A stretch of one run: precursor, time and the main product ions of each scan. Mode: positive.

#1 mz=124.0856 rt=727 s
120.0237  1
124.0856  100

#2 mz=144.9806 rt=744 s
80.0435  4
100.9653  6
117.9788  9
121.9644  100
123.9636  17
125.9661  6
128.9624  7
129.0707  7
135.9666  16
144.9826  80

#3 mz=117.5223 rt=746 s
94.9452  100

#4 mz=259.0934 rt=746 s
86.8873  6
90.9800  18
116.9671  6
123.1181  7
189.0524  13
203.0676  6
205.0481  16
210.8851  4
217.0421  16
217.0815  8
218.1170  4
227.0711  7
229.0459  31
230.0470  10
234.8977  7
235.8628  4
235.8992  3
243.0679  11
252.9085  4
254.9249  9
255.9011  4
257.1675  9
257.2656  3
259.0947  100

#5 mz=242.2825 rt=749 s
155.0813  93
158.0389  89
174.8996  67
187.0330  93
188.0691  74
189.0513  85
195.0786  89
197.0887  81
202.1285  100
210.8828  67
211.0719  52
238.8674  59

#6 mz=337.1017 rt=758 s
87.9757  8
200.9559  6
213.0509  6
230.9263  9
268.0995  11
274.8432  7
284.0555  6
289.8745  5
294.9715  10
295.0281  6
295.9265  6
298.9798  11
300.0735  15
330.8583  4
337.1037  100

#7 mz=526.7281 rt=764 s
146.0617  11
184.8885  18
188.9093  21
190.9019  100
191.9100  11
192.8981  22
208.9116  16
231.9272  12
241.9002  8
270.3174  10
284.9523  8
287.0579  10
297.0545  10
337.1042  10
338.0187  10
341.8286  13
352.2017  10
357.1545  9
366.7952  9
453.7534  11
478.7094  9
485.1111  13
485.9916  8
505.6647  9
506.0732  10
507.3830  8
524.2977  17
525.1429  8

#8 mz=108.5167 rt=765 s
99.5115  65
108.5142  100

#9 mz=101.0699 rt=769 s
94.9403  4
101.0692  100

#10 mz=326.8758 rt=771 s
90.9761  35
117.9579  11
123.0850  14
158.9636  51
190.9025  11
202.8629  13
210.8816  20
215.8873  14
217.0815  14
229.0500  12
233.9018  11
237.8921  13
243.8831  42
251.9097  31
253.8918  12
256.8875  12
261.8919  100
263.8905  29
270.0932  11
279.9057  81
281.8944  24
283.8781  13
284.9059  24
285.1074  17
297.0979  12
302.9203  19
304.9210  20
316.6881  12

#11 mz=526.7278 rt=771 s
82.9367  7
153.0007  12
165.0182  9
176.9829  12
184.8838  10
190.8982  100
190.9568  8
191.8955  18
192.8950  9
208.9087  18
255.1206  9
256.9930  9
261.9744  10
292.8251  10
298.8084  10
303.8126  8
320.8529  6
340.8809  7
362.1309  8
400.8969  7
454.7395  7
460.1526  7
476.7768  8
483.0829  9
491.7997  7
501.6991  7
521.3102  8
523.6053  7

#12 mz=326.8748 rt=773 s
90.9765  28
116.9691  12
130.0764  11
155.0855  13
158.9643  50
184.8899  10
200.0396  14
203.0313  10
204.8679  12
235.8953  26
238.8796  18
243.8538  14
243.8819  24
245.8744  18
249.2554  15
251.9075  21
256.8920  15
257.8867  12
259.9159  12
261.8911  62
262.8949  27
263.8931  21
279.9020  100
284.9073  19
285.1136  13
297.0220  14
297.0758  13
325.1308  14

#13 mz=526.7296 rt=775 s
80.9480  7
139.0454  12
162.9086  13
177.1163  10
190.9029  100
191.8924  12
196.8611  7
208.9123  55
236.1220  16
248.0844  9
268.3076  8
289.9103  7
317.0174  8
331.0685  8
331.2250  16
334.0193  8
338.0164  10
358.7611  7
361.7408  5
362.9215  15
400.7328  9
457.3427  9
484.7045  6
485.0953  7
488.6971  13
497.7515  5
523.5856  10

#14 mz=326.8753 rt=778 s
90.9769  24
115.9651  36
118.9643  12
122.9637  14
148.9373  13
158.9654  29
190.9081  20
205.8857  12
210.8818  16
220.8717  19
220.9059  13
221.8627  14
233.8997  69
237.8962  12
238.0816  12
243.8845  30
259.0971  22
261.8915  100
262.8943  14
263.8054  14
263.8926  45
279.9065  77
280.8991  31
284.9102  44
285.0779  14
285.9077  12
286.1138  12
287.8770  15

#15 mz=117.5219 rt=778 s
115.9613  100

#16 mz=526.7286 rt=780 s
181.0884  6
188.0294  6
188.9114  6
190.9011  100
191.9006  24
206.9218  6
208.9105  25
220.8485  7
238.9430  7
244.8404  6
284.8145  7
313.1450  6
313.2630  6
326.8104  7
342.7581  6
352.8058  5
356.8185  7
360.8091  8
361.8115  7
367.8585  7
375.1898  5
387.7803  10
446.7097  7
448.6779  8
455.9621  6
508.8246  6
524.3348  7
525.1799  10

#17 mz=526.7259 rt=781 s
80.9449  13
82.9448  11
107.9696  16
157.9948  11
158.9598  9
168.1000  16
184.8693  13
188.9023  17
189.0838  15
190.9026  100
191.0424  11
206.9099  20
208.9116  35
226.1130  9
226.9447  12
264.8329  13
279.8304  14
283.0759  11
309.8940  10
328.8101  18
358.8192  9
360.8087  10
363.0940  12
370.8846  10
390.8980  12
458.7962  9
489.9099  9
524.5278  10

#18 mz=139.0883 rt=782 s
97.0768  25
110.0694  17
116.9725  21
121.0612  16
139.0916  100

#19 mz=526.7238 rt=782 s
153.9429  9
163.8979  7
184.8894  12
186.8996  7
188.9042  8
190.9022  100
191.8964  10
192.1218  8
206.9179  9
208.8711  8
208.9121  48
209.9154  11
231.9204  9
242.8086  8
262.9050  10
312.9854  8
320.8671  8
341.8286  11
344.9390  11
356.8297  10
358.2147  13
358.8181  9
360.8477  10
404.8135  8
445.7135  8
462.7478  12
482.9515  11
523.5201  8

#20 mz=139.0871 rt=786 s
82.0670  27
83.0613  32
94.0647  21
99.0826  19
115.9635  41
116.9737  29
120.0450  17
122.0677  11
139.0880  100

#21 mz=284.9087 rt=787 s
82.9438  13
116.9720  15
138.0436  20
180.0790  11
189.1157  13
192.8709  12
211.1190  11
222.8611  26
228.8975  12
230.8707  11
233.9002  14
235.8912  11
238.8734  18
240.8760  29
243.8899  17
245.8792  19
251.9108  12
259.8906  19
260.9835  16
261.8935  100
263.8951  14
266.1012  14
268.9315  13
279.8672  12
279.9031  68
282.8692  14
283.1356  17
284.9074  24

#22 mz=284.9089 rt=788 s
116.9710  25
125.0915  9
126.1371  9
158.9618  15
192.8711  17
211.8860  9
215.8866  9
216.9282  26
220.8653  9
228.8938  8
229.0810  9
229.9022  10
233.9038  19
235.9173  14
238.8792  12
240.8706  11
245.1290  8
251.8388  10
251.9140  11
252.9188  15
261.8956  100
262.8914  11
263.8962  31
279.9046  49
281.8921  12
281.9133  12
283.1640  9
283.2929  15

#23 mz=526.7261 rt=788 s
80.9436  12
90.9729  7
151.0856  6
190.9006  100
191.9043  15
208.9101  40
212.9827  6
231.9275  12
240.9139  6
242.8421  8
282.1550  8
288.8198  8
327.1342  6
337.9160  9
352.1629  10
357.1544  6
360.8512  6
384.9861  6
385.1948  13
391.1434  5
444.9273  6
445.7321  8
457.0983  5
479.7501  9
491.0195  6
523.6321  9
524.3578  13
525.0540  11

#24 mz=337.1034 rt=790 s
83.0829  11
156.1163  11
158.9634  9
180.9889  9
190.9159  13
233.9688  6
252.8695  6
271.8518  5
279.0478  15
279.1193  8
292.1307  7
321.2378  10
335.2097  6
337.0984  100

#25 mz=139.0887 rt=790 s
82.9456  100
100.0839  60
110.0370  89
116.9704  51
118.9658  77
119.0184  86
126.9624  86
139.0886  94

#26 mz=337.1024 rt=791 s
109.0385  7
158.9659  8
169.1002  6
200.0105  4
211.0581  5
223.0270  7
230.1330  10
230.9711  7
256.2650  6
266.0664  11
288.8734  8
337.1051  100

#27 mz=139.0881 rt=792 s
80.9450  27
82.9409  21
96.0508  23
97.0573  20
98.0680  10
116.9659  36
118.9658  15
119.9531  17
124.9621  17
139.0891  100

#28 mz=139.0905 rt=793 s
107.0175  46
110.0700  18
116.9703  100
118.9643  22
121.0732  32

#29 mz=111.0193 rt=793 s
78.9984  10
79.9951  10
88.0033  43
88.0242  8
88.9987  7
97.0081  96
98.0068  31
100.0152  13
101.0077  11
102.9449  7
103.1045  8
106.0135  100
107.0120  16
111.0205  44

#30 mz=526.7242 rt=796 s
80.9504  12
177.0060  8
184.8907  17
188.9054  19
190.8702  16
190.9001  100
190.9724  7
192.9062  13
208.9102  16
214.0780  7
255.0872  8
269.9078  8
286.9065  6
294.1646  7
324.7854  6
340.8591  9
344.7766  9
358.7448  8
358.8150  7
398.8523  7
405.3017  6
450.3186  7
462.9036  6
491.8550  7
506.4532  9
511.9513  6
523.9529  6
524.4604  7

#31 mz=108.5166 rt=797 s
88.0041  71
97.0080  100
107.0134  71

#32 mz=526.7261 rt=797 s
89.0587  10
132.9894  8
151.0722  7
158.9630  24
162.0644  7
184.8839  9
190.8994  100
191.0086  15
191.9024  27
192.9032  11
208.9090  7
209.9124  7
224.9222  8
280.8469  8
284.8137  8
294.9363  19
303.8300  7
309.1894  10
313.0310  7
356.8479  17
385.2485  10
440.7542  11
469.6827  7
477.8428  8
482.7419  8
502.9790  6
523.5903  7
524.8303  8

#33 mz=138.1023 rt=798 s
97.0747  29
116.9708  100
120.0541  60

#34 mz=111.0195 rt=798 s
88.0019  27
88.0794  4
89.0008  11
97.0090  100
98.0055  13
100.0100  10
101.0089  6
106.0143  37
107.0128  10
109.0211  7
111.0206  19

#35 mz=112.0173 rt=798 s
79.0040  6
88.0047  22
89.0025  12
92.9497  4
96.8807  3
97.0091  100
98.0068  28
99.0038  6
100.0141  12
101.0012  3
101.8811  3
102.9245  5
106.0123  43
106.0924  4
107.0129  16
107.9720  3
109.0192  9
110.0149  11
112.0192  7

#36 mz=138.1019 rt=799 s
80.0504  8
97.0811  6
99.0832  9
111.0675  7
116.9726  6
138.0998  100

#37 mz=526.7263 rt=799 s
90.9733  7
151.1481  5
170.9257  8
175.0391  6
184.8736  7
187.0844  5
190.9019  100
191.9006  11
192.9019  4
208.9102  30
209.9018  8
254.9060  4
288.8329  6
314.7996  4
318.8845  4
343.7697  4
345.0297  5
354.7594  5
358.8478  4
362.1083  4
391.8703  5
420.7172  5
433.8258  5
500.7394  8
523.4714  4
523.6207  4
524.4376  5
525.1483  4

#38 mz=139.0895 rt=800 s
96.8935  24
97.0667  60
98.0691  100
99.0652  50
115.9662  47
116.9707  74
118.0201  62
118.9711  26

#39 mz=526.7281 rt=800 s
146.9121  5
148.9210  6
169.9179  6
185.8696  5
188.0877  8
188.9032  11
190.0987  5
190.8556  6
190.9008  100
191.0658  6
191.8958  5
260.0380  6
266.8232  6
270.8400  10
279.9033  7
298.3489  5
298.8653  6
302.8334  9
310.3089  6
356.8101  6
361.7883  6
369.7125  8
387.8570  6
410.7545  7
422.6678  7
446.7199  6
466.9442  6
482.9579  6

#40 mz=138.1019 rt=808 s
78.0357  56
116.9699  32
118.9607  100
120.0603  46

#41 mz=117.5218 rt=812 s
116.9713  100
117.0618  30
117.9554  29
117.9809  26

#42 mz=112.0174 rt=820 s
83.9861  5
88.0039  32
89.0020  28
97.0083  98
97.0922  7
98.9987  5
100.0533  3
104.0477  4
106.0129  100
107.0119  25
107.9933  6
109.0181  21
112.0155  9

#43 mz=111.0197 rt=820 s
83.9983  8
88.0033  16
88.9999  10
97.0074  30
97.0991  11
98.0069  52
106.0136  100
107.0145  14
108.1318  5
109.0191  26
111.0219  28

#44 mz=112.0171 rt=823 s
79.0006  7
79.9955  5
86.9381  5
88.0047  29
89.0014  42
97.0087  100
97.1049  9
98.0059  44
98.1063  5
98.1354  5
99.0070  7
100.0124  21
104.0172  8
106.0129  88
107.0139  8
108.0123  13
109.0220  23
110.0147  31

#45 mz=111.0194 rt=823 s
88.0032  40
93.0011  7
93.9213  11
97.0101  100
98.0064  21
100.0125  12
101.0101  3
106.0153  7
109.0911  10
111.0204  26

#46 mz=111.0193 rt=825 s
77.0393  5
84.0802  5
88.0015  9
89.0006  7
97.0087  100
98.0068  16
106.0142  16
107.0133  4
108.8833  3
109.0179  29
111.0197  5

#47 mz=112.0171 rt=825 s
88.0039  31
96.8587  9
97.0083  100
98.0063  27
98.0844  3
100.0128  3
106.0148  53
106.1219  4
107.0137  8
109.0179  5
110.0138  9
110.0609  4
112.0194  5

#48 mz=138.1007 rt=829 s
98.0716  5
105.0703  5
111.0908  6
116.9733  6
121.0346  8
121.0729  8
138.1018  100

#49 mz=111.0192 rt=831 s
83.0592  10
88.0035  23
89.0014  6
97.0084  59
98.0071  24
100.0081  9
105.9961  13
106.0139  100
109.0216  9
111.0210  19

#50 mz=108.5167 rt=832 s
98.9470  100
108.5148  31

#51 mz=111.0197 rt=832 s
88.0027  22
89.0003  10
97.0084  52
98.0048  30
106.0127  100
107.0154  19
109.0213  26

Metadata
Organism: Citrus sinensis
Mass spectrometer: maXis 4G
Preparation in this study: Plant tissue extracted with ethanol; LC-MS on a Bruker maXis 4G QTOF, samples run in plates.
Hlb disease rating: 5
Strain: Valencia
Material: Leaf
Genotype: rootstock: Swingle
Study: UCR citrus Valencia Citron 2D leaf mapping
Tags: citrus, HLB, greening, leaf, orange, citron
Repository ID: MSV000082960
